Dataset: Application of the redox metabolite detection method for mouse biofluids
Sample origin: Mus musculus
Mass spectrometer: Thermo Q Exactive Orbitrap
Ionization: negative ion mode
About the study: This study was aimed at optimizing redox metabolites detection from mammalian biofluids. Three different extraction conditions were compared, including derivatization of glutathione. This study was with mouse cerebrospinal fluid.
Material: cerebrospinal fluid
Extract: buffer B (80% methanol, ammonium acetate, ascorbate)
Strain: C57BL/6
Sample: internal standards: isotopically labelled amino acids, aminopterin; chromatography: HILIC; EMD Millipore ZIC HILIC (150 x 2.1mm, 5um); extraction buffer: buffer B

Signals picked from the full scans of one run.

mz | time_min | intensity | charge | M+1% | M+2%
135.030 | 7.42 | 2.4e5 | - | - | -
93.035 | 7.42 | 1.7e5 | - | - | -
95.980 | 7.42 | 1.6e5 | - | - | -
120.070 | 7.42 | 1.3e5 | - | - | -
121.030 | 7.45 | 3.0e5 | 1 | 10 | -
90.971 | 7.45 | 1.2e5 | - | - | -
330.047 | 7.47 | 2.5e5 | 1 | 14 | -
100.986 | 7.47 | 2.3e5 | - | - | -
147.030 | 7.47 | 1.3e5 | - | - | -
154.948 | 7.47 | 1.2e5 | - | - | -
124.988 | 7.47 | 1.1e5 | - | - | -
135.971 | 7.50 | 9.6e5 | - | - | -
185.009 | 7.50 | 5.4e5 | - | - | -
187.025 | 7.50 | 4.3e5 | - | - | -
190.094 | 7.50 | 2.8e5 | - | - | -
86.000 | 7.50 | 1.3e5 | - | - | -
145.014 | 7.50 | 1.0e5 | - | - | -
394.966 | 7.50 | 9.3e4 | - | - | -
190.036 | 7.52 | 1.4e5 | - | - | -
135.030 | 7.55 | 9.9e5 | 1 | 4 | -
115.076 | 7.55 | 3.4e5 | - | - | -
88.004 | 7.55 | 2.4e5 | - | - | -
130.015 | 7.55 | 1.4e5 | - | - | -
80.917 | 7.55 | 1.1e5 | - | - | -
78.919 | 7.55 | 9.5e4 | - | - | -
185.010 | 7.62 | 1.3e5 | - | - | -
80.965 | 7.62 | 1.1e5 | - | - | -
88.004 | 7.67 | 2.8e5 | - | - | -
117.019 | 7.67 | 1.7e5 | - | - | -
87.045 | 7.70 | 1.4e5 | - | - | -
219.032 | 7.72 | 2.6e5 | - | - | -
96.977 | 7.72 | 1.1e5 | - | - | -
135.971 | 7.75 | 1.1e6 | - | - | -
145.014 | 7.75 | 5.0e5 | 1 | 8 | -
187.025 | 7.75 | 4.7e5 | - | - | -
185.009 | 7.75 | 2.8e5 | - | - | -
142.999 | 7.75 | 2.3e5 | - | - | -
208.935 | 7.75 | 2.2e5 | - | - | -
132.868 | 7.75 | 1.7e5 | - | - | -
202.036 | 7.75 | 1.5e5 | - | - | -
226.996 | 7.75 | 1.4e5 | - | - | -
154.999 | 7.75 | 1.3e5 | - | - | -
115.004 | 7.75 | 9.9e4 | - | - | -
197.808 | 7.75 | 9.6e4 | - | - | -
394.966 | 7.75 | 9.1e4 | - | - | -
173.009 | 7.77 | 2.6e6 | 1 | 7 | 1
92.928 | 7.77 | 2.3e5 | - | - | -
94.925 | 7.77 | 1.5e5 | - | - | -
330.919 | 7.77 | 9.4e4 | 1 | 29 | 41
167.021 | 7.80 | 2.3e5 | - | - | -
117.019 | 7.80 | 1.9e5 | - | - | -
75.009 | 7.82 | 2.7e5 | - | - | -
163.025 | 7.85 | 2.0e5 | - | - | -
135.024 | 7.87 | 4.1e5 | - | - | -
239.004 | 7.87 | 3.4e5 | - | - | -
194.986 | 7.87 | 2.4e5 | - | - | -
201.052 | 7.87 | 2.3e5 | - | - | -
187.025 | 7.87 | 1.7e5 | - | - | -
249.042 | 7.87 | 1.6e5 | - | - | -
103.004 | 7.87 | 1.0e5 | - | - | -
238.007 | 7.87 | 9.2e4 | - | - | -
192.989 | 7.90 | 7.2e5 | - | - | -
75.009 | 7.90 | 5.3e5 | - | - | -
117.019 | 7.90 | 3.9e5 | - | - | -
135.025 | 7.92 | 5.8e5 | - | - | -
135.021 | 7.92 | 1.1e5 | - | - | -
75.009 | 7.97 | 7.7e5 | - | - | -
138.020 | 7.97 | 1.1e5 | - | - | -
74.991 | 7.97 | 9.9e4 | - | - | -
135.025 | 8.00 | 7.8e5 | - | - | -
96.970 | 8.00 | 7.4e5 | - | - | -
135.048 | 8.00 | 1.0e5 | - | - | -
135.038 | 8.02 | 2.6e5 | - | - | -
509.027 | 8.02 | 1.4e5 | - | - | -
429.074 | 8.05 | 9.3e4 | 1 | 28 | 29
135.030 | 8.07 | 1.2e8 | 1 | 0 | 1
136.033 | 8.07 | 5.6e6 | - | - | -
89.024 | 8.07 | 7.0e5 | 1 | 6 | -
76.970 | 8.07 | 3.1e5 | - | - | -
98.967 | 8.07 | 2.5e5 | - | - | -
101.061 | 8.07 | 1.8e5 | - | - | -
71.014 | 8.07 | 1.4e5 | - | - | -
96.977 | 8.07 | 1.2e5 | - | - | -
445.051 | 8.07 | 1.1e5 | - | - | -
603.071 | 8.07 | 9.7e4 | - | - | -
609.088 | 8.09 | 1.1e5 | - | - | -
279.053 | 8.10 | 2.3e7 | 1 | 9 | 2
278.057 | 8.10 | 5.9e6 | - | - | -
293.049 | 8.10 | 3.4e6 | 1 | 9 | -
313.023 | 8.10 | 1.1e6 | 1 | 8 | 4
271.067 | 8.10 | 6.8e5 | - | - | -
117.019 | 8.10 | 6.2e5 | - | - | -
451.069 | 8.10 | 4.7e5 | 1 | 16 | -
115.076 | 8.10 | 3.7e5 | - | - | -
351.008 | 8.10 | 2.6e5 | - | - | -
129.019 | 8.10 | 1.9e5 | - | - | -
391.001 | 8.10 | 1.8e5 | - | - | -
129.092 | 8.10 | 1.6e5 | - | - | -
99.009 | 8.10 | 1.5e5 | - | - | -
309.023 | 8.10 | 1.4e5 | - | - | -
80.965 | 8.10 | 1.3e5 | - | - | -
94.981 | 8.12 | 3.0e6 | - | - | -
95.980 | 8.12 | 1.7e5 | - | - | -
111.009 | 8.12 | 9.8e4 | - | - | -
91.022 | 8.15 | 9.6e5 | - | - | -
157.123 | 8.15 | 6.7e5 | - | - | -
143.108 | 8.15 | 6.2e5 | - | - | -
151.040 | 8.15 | 1.5e5 | - | - | -
121.030 | 8.17 | 3.4e5 | - | - | -
157.012 | 8.20 | 2.7e5 | - | - | -
197.808 | 8.20 | 1.2e5 | - | - | -
185.009 | 8.22 | 2.2e5 | - | - | -
187.025 | 8.22 | 2.1e5 | - | - | -
249.042 | 8.22 | 1.6e5 | - | - | -
87.045 | 8.22 | 1.5e5 | - | - | -
315.031 | 8.25 | 1.1e5 | - | - | -
197.005 | 8.27 | 1.1e5 | - | - | -
96.977 | 8.27 | 1.0e5 | - | - | -
94.981 | 8.30 | 2.9e6 | - | - | -
208.935 | 8.32 | 9.1e4 | - | - | -
143.108 | 8.35 | 6.1e5 | - | - | -
115.076 | 8.35 | 3.4e5 | - | - | -
181.072 | 8.35 | 2.3e5 | 1 | 7 | -
100.986 | 8.40 | 2.1e5 | - | - | -
275.041 | 8.42 | 1.3e5 | - | - | -
279.053 | 8.43 | 1.2e6 | 1 | 10 | -
278.057 | 8.43 | 3.1e5 | - | - | -
228.932 | 8.43 | 1.3e5 | - | - | -
220.008 | 8.43 | 1.2e5 | - | - | -
249.042 | 8.43 | 9.0e4 | - | - | -
89.024 | 8.45 | 4.5e5 | - | - | -
206.950 | 8.45 | 9.1e4 | - | - | -
91.022 | 8.48 | 9.1e5 | - | - | -
115.076 | 8.50 | 3.5e5 | - | - | -
279.053 | 8.53 | 1.6e6 | 1 | 9 | -
135.971 | 8.53 | 8.6e5 | 1 | 2 | 6
278.057 | 8.53 | 4.0e5 | - | - | -
188.939 | 8.53 | 1.2e5 | - | - | -
155.994 | 8.55 | 2.7e5 | - | - | -
96.977 | 8.60 | 9.1e4 | - | - | -
89.024 | 8.63 | 5.5e5 | - | - | -
308.099 | 8.63 | 2.6e5 | - | - | -
143.108 | 8.65 | 5.9e5 | - | - | -
215.033 | 8.68 | 1.2e6 | - | - | -
217.030 | 8.68 | 3.8e5 | - | - | -
195.051 | 8.68 | 1.1e5 | - | - | -
115.076 | 8.73 | 3.2e5 | - | - | -
118.051 | 8.73 | 2.1e5 | - | - | -
101.024 | 8.73 | 1.9e5 | - | - | -
123.061 | 8.73 | 1.4e5 | - | - | -
96.977 | 8.73 | 1.0e5 | - | - | -
298.114 | 8.75 | 9.9e4 | 1 | 13 | -
279.053 | 8.75 | 1.5e6 | 1 | 9 | -
278.057 | 8.75 | 3.9e5 | - | - | -
185.009 | 8.75 | 2.6e5 | - | - | -
323.079 | 8.75 | 1.9e5 | - | - | -
89.024 | 8.85 | 7.2e5 | 1 | 4 | -
163.074 | 8.85 | 6.4e5 | - | - | -
154.062 | 8.85 | 3.1e5 | - | - | -
114.020 | 8.85 | 2.3e5 | - | - | -
85.030 | 8.85 | 1.1e5 | - | - | -
111.009 | 8.85 | 1.0e5 | - | - | -
99.009 | 8.85 | 9.3e4 | - | - | -
265.148 | 8.87 | 1.8e5 | 1 | 15 | -
135.971 | 8.88 | 9.1e5 | - | - | -
279.053 | 8.88 | 5.4e5 | - | - | -
367.106 | 8.88 | 4.2e5 | 1 | 13 | 3
185.009 | 8.88 | 4.2e5 | - | - | -
179.056 | 8.88 | 3.8e5 | - | - | -
323.079 | 8.88 | 1.8e5 | 1 | 9 | -
129.019 | 8.88 | 1.5e5 | - | - | -
283.030 | 8.88 | 1.3e5 | - | - | -
187.025 | 8.88 | 1.2e5 | - | - | -
87.009 | 8.88 | 1.1e5 | - | - | -
278.057 | 8.88 | 1.1e5 | - | - | -
242.052 | 8.88 | 1.0e5 | - | - | -
366.109 | 8.88 | 9.9e4 | - | - | -
124.007 | 8.88 | 9.7e4 | - | - | -
113.024 | 8.90 | 4.0e5 | - | - | -
71.014 | 8.90 | 2.3e5 | - | - | -
94.981 | 8.93 | 2.8e6 | - | - | -
101.024 | 8.93 | 2.4e5 | - | - | -
161.046 | 8.93 | 1.5e5 | - | - | -
143.035 | 8.93 | 1.2e5 | - | - | -
141.007 | 8.98 | 1.1e5 | - | - | -
175.025 | 9.00 | 4.0e6 | 1 | 6 | 1
115.076 | 9.00 | 3.7e5 | - | - | -
279.053 | 9.00 | 2.7e5 | 1 | 10 | -
115.004 | 9.00 | 1.6e5 | - | - | -
323.079 | 9.00 | 1.3e5 | - | - | -
174.017 | 9.00 | 1.2e5 | - | - | -
88.040 | 9.00 | 1.1e5 | - | - | -
128.035 | 9.05 | 1.6e5 | - | - | -
129.092 | 9.05 | 1.5e5 | - | - | -
93.035 | 9.08 | 1.6e5 | - | - | -
96.977 | 9.08 | 1.0e5 | - | - | -
247.979 | 9.08 | 9.7e4 | - | - | -
91.022 | 9.10 | 1.0e6 | - | - | -
124.007 | 9.10 | 4.5e5 | - | - | -
99.009 | 9.10 | 1.0e5 | - | - | -
229.968 | 9.10 | 9.4e4 | - | - | -
186.004 | 9.13 | 5.8e6 | 1 | 7 | 1
114.020 | 9.13 | 3.9e6 | 1 | 5 | -
362.037 | 9.13 | 3.7e5 | 1 | 12 | 4
207.986 | 9.13 | 3.0e5 | - | - | -
279.053 | 9.13 | 2.1e5 | 1 | 7 | -
323.079 | 9.13 | 1.4e5 | - | - | -
394.999 | 9.15 | 4.3e5 | 1 | 14 | 4
128.035 | 9.15 | 2.7e5 | - | - | -
86.025 | 9.15 | 2.3e5 | - | - | -
438.962 | 9.15 | 9.5e4 | - | - | -
376.038 | 9.17 | 1.2e5 | - | - | -
89.024 | 9.18 | 5.0e5 | - | - | -
354.056 | 9.20 | 2.4e5 | 1 | 13 | -
325.125 | 9.23 | 1.4e5 | - | - | -
145.062 | 9.26 | 4.9e6 | 1 | 6 | -
127.051 | 9.26 | 3.6e5 | 1 | 7 | -
96.977 | 9.26 | 9.6e4 | - | - | -
167.044 | 9.28 | 7.2e5 | 1 | 5 | -
207.036 | 9.28 | 2.2e5 | - | - | -
313.113 | 9.30 | 3.9e5 | 1 | 11 | -
135.971 | 9.31 | 6.6e5 | - | - | -
394.965 | 9.31 | 2.6e5 | - | - | -
279.053 | 9.31 | 2.6e5 | - | - | -
273.008 | 9.31 | 1.3e5 | - | - | -
147.030 | 9.36 | 1.6e5 | - | - | -
111.009 | 9.36 | 1.1e5 | - | - | -
135.030 | 9.43 | 1.0e6 | - | - | -
394.965 | 9.43 | 2.2e5 | - | - | -
199.025 | 9.43 | 2.0e5 | - | - | -
96.977 | 9.43 | 1.0e5 | - | - | -
90.971 | 9.46 | 2.2e5 | - | - | -
117.019 | 9.46 | 1.6e5 | - | - | -
341.109 | 9.46 | 9.8e4 | 1 | 16 | -
203.020 | 9.46 | 9.8e4 | - | - | -
115.076 | 9.48 | 3.6e5 | - | - | -
96.977 | 9.53 | 9.0e4 | - | - | -
100.986 | 9.58 | 2.3e5 | - | - | -
94.981 | 9.63 | 2.6e6 | - | - | -
89.024 | 9.66 | 4.0e5 | - | - | -
152.060 | 9.68 | 3.0e5 | - | - | -
100.986 | 9.68 | 2.2e5 | - | - | -
185.009 | 9.68 | 2.1e5 | - | - | -
104.035 | 9.68 | 1.9e5 | - | - | -
90.971 | 9.71 | 2.1e5 | - | - | -
91.022 | 9.73 | 8.5e5 | - | - | -
96.977 | 9.73 | 8.9e4 | - | - | -
135.030 | 9.81 | 8.2e5 | - | - | -
89.024 | 9.81 | 3.8e5 | - | - | -
115.076 | 9.81 | 3.7e5 | - | - | -
185.009 | 9.81 | 1.3e5 | - | - | -
394.965 | 9.81 | 9.4e4 | - | - | -
91.022 | 9.86 | 9.1e5 | - | - | -
89.024 | 9.88 | 3.5e5 | - | - | -
137.041 | 9.88 | 2.7e5 | - | - | -
115.076 | 9.91 | 3.1e5 | - | - | -
89.024 | 10.02 | 3.4e5 | - | - | -
135.030 | 10.06 | 9.6e5 | - | - | -
147.030 | 10.06 | 3.0e5 | - | - | -
394.965 | 10.06 | 2.3e5 | - | - | -
185.009 | 10.06 | 1.8e5 | - | - | -
239.115 | 10.06 | 1.8e5 | 1 | 10 | -
191.020 | 10.06 | 1.3e5 | - | - | -
279.053 | 10.06 | 1.2e5 | - | - | -
94.981 | 10.09 | 2.8e6 | - | - | -
164.057 | 10.09 | 9.8e5 | 1 | 5 | -
76.970 | 10.09 | 2.6e5 | - | - | -
186.038 | 10.09 | 1.0e5 | - | - | -
115.076 | 10.17 | 3.6e5 | - | - | -
279.053 | 10.17 | 3.2e5 | - | - | -
228.932 | 10.17 | 1.9e5 | - | - | -
394.965 | 10.20 | 3.9e5 | 1 | 15 | 7
129.019 | 10.20 | 1.8e5 | - | - | -
206.950 | 10.20 | 1.1e5 | - | - | -
154.947 | 10.31 | 2.3e5 | - | - | -
188.939 | 10.31 | 1.9e5 | - | - | -
222.915 | 10.31 | 1.7e5 | - | - | -
172.958 | 10.35 | 7.7e5 | - | - | -
95.980 | 10.39 | 1.5e5 | - | - | -
247.031 | 10.39 | 1.1e5 | - | - | -
394.966 | 10.42 | 3.4e5 | 1 | 16 | 8
279.053 | 10.42 | 1.2e5 | - | - | -
96.977 | 10.46 | 1.0e5 | - | - | -
105.019 | 10.53 | 9.1e5 | 1 | 4 | -
198.986 | 10.53 | 2.2e5 | - | - | -
232.925 | 10.53 | 1.1e5 | - | - | -
173.958 | 10.53 | 9.1e4 | - | - | -
279.053 | 10.66 | 1.1e5 | - | - | -
105.019 | 10.71 | 6.2e5 | - | - | -
394.965 | 10.71 | 5.5e5 | - | - | -
133.014 | 10.75 | 2.8e5 | 1 | 5 | -
75.009 | 10.75 | 2.0e5 | - | - | -
185.009 | 10.79 | 2.8e5 | - | - | -
76.970 | 10.79 | 2.5e5 | - | - | -
93.035 | 10.79 | 1.6e5 | - | - | -
217.035 | 10.79 | 1.1e5 | - | - | -
279.053 | 10.79 | 9.7e4 | - | - | -
135.030 | 10.86 | 8.4e6 | 1 | 4 | 1
207.015 | 10.86 | 1.6e6 | 1 | 7 | 2
179.056 | 10.86 | 4.2e5 | 1 | 8 | -
394.966 | 10.86 | 1.9e5 | - | - | -
480.983 | 10.86 | 1.3e5 | - | - | -
310.989 | 10.86 | 1.1e5 | - | - | -
437.019 | 10.88 | 2.0e5 | 1 | 12 | -
423.023 | 10.88 | 1.5e5 | 1 | 14 | 6
459.001 | 10.88 | 1.5e5 | 1 | 16 | -
228.997 | 10.90 | 5.1e5 | 1 | 8 | 2
115.076 | 10.90 | 3.2e5 | - | - | -
157.012 | 10.90 | 2.8e5 | - | - | -
284.954 | 10.90 | 9.8e4 | - | - | -
91.022 | 10.93 | 9.2e5 | - | - | -
143.108 | 10.93 | 5.7e5 | - | - | -
176.020 | 10.97 | 2.7e5 | - | - | -
104.035 | 10.97 | 2.7e5 | - | - | -
394.965 | 10.99 | 1.4e5 | 1 | 16 | 8
232.925 | 11.04 | 1.0e5 | - | - | -
96.970 | 11.12 | 9.5e4 | - | - | -
115.076 | 11.15 | 3.1e5 | - | - | -
117.019 | 11.15 | 1.6e5 | - | - | -
143.108 | 11.19 | 5.4e5 | - | - | -
121.030 | 11.23 | 2.9e5 | - | - | -
394.966 | 11.26 | 7.7e5 | - | - | -
118.999 | 11.30 | 2.0e5 | - | - | -
115.076 | 11.44 | 3.4e5 | - | - | -
154.947 | 11.44 | 2.2e5 | - | - | -
89.024 | 11.48 | 3.1e5 | - | - | -
88.988 | 11.66 | 3.8e5 | - | - | -
288.950 | 11.66 | 3.1e5 | - | - | -
210.972 | 11.66 | 1.9e5 | - | - | -
89.024 | 11.74 | 3.2e5 | - | - | -
617.155 | 11.81 | 1.0e5 | - | - | -
91.022 | 11.85 | 8.8e5 | - | - | -
96.960 | 11.88 | 4.0e5 | - | - | -
118.942 | 11.88 | 2.4e5 | - | - | -
158.935 | 11.88 | 1.3e5 | - | - | -
394.965 | 11.90 | 1.3e5 | 1 | 17 | -
394.966 | 11.99 | 9.0e4 | - | - | -
191.020 | 12.10 | 8.9e4 | - | - | -
140.978 | 12.21 | 1.2e5 | - | - | -
135.030 | 12.25 | 2.9e5 | 1 | 5 | -
91.022 | 12.39 | 9.5e5 | - | - | -
117.019 | 12.39 | 1.7e5 | - | - | -
115.076 | 12.47 | 3.5e5 | - | - | -
110.025 | 12.47 | 1.7e5 | 1 | 7 | -
105.019 | 12.47 | 1.3e5 | - | - | -
89.024 | 12.50 | 3.0e5 | - | - | -
90.971 | 12.54 | 2.3e5 | - | - | -
143.108 | 12.61 | 5.6e5 | - | - | -
121.030 | 12.61 | 3.1e5 | - | - | -
156.943 | 12.61 | 2.6e5 | - | - | -
94.981 | 12.69 | 2.0e6 | - | - | -
115.076 | 12.72 | 3.6e5 | - | - | -
89.024 | 12.72 | 3.4e5 | - | - | -
147.030 | 12.72 | 1.3e5 | - | - | -
110.025 | 12.79 | 1.6e5 | - | - | -
262.908 | 12.87 | 1.1e5 | - | - | -
100.986 | 13.01 | 2.3e5 | - | - | -
180.958 | 13.01 | 9.1e4 | 1 | 16 | -
90.971 | 13.12 | 2.3e5 | - | - | -
89.024 | 13.16 | 3.1e5 | - | - | -
156.943 | 13.16 | 2.7e5 | - | - | -
110.025 | 13.16 | 1.8e5 | - | - | -
122.968 | 13.16 | 1.5e5 | - | - | -
128.035 | 13.16 | 1.5e5 | - | - | -
94.993 | 13.27 | 1.0e5 | - | - | -
94.981 | 13.31 | 2.1e6 | - | - | -
143.108 | 13.34 | 5.7e5 | - | - | -
115.076 | 13.38 | 3.5e5 | - | - | -
135.030 | 13.38 | 2.4e5 | - | - | -
140.978 | 13.42 | 1.4e5 | - | - | -
222.915 | 13.82 | 2.2e5 | - | - | -
89.024 | 13.89 | 3.3e5 | - | - | -
90.971 | 13.89 | 2.2e5 | - | - | -
122.968 | 13.89 | 1.5e5 | - | - | -
94.993 | 13.89 | 1.1e5 | - | - | -
115.076 | 13.93 | 3.6e5 | - | - | -
135.030 | 13.93 | 2.9e5 | 1 | 5 | -
80.965 | 13.93 | 1.4e5 | - | - | -
94.981 | 14.02 | 2.0e6 | - | - | -
91.022 | 14.05 | 8.7e5 | - | - | -
394.966 | 14.10 | 9.0e4 | - | - | -
135.030 | 14.12 | 2.5e5 | - | - | -
145.098 | 14.12 | 1.7e5 | 1 | 8 | -
135.030 | 14.23 | 3.5e5 | 1 | 5 | -
394.966 | 14.23 | 1.5e5 | - | - | -
153.113 | 14.23 | 9.8e4 | - | - | -
115.076 | 14.28 | 3.3e5 | - | - | -
122.968 | 14.30 | 1.5e5 | - | - | -
143.108 | 14.40 | 5.6e5 | - | - | -
90.971 | 14.40 | 2.3e5 | - | - | -
115.076 | 14.43 | 3.4e5 | - | - | -
93.035 | 14.43 | 1.6e5 | - | - | -
394.966 | 14.45 | 1.2e5 | - | - | -
110.025 | 14.58 | 1.6e5 | - | - | -
115.076 | 14.63 | 3.3e5 | - | - | -
135.030 | 14.68 | 9.6e5 | 1 | 4 | -
394.966 | 14.68 | 1.4e5 | 1 | 9 | -
185.009 | 14.68 | 9.9e4 | - | - | -
94.993 | 14.75 | 1.6e5 | - | - | -
91.022 | 14.78 | 1.0e6 | - | - | -
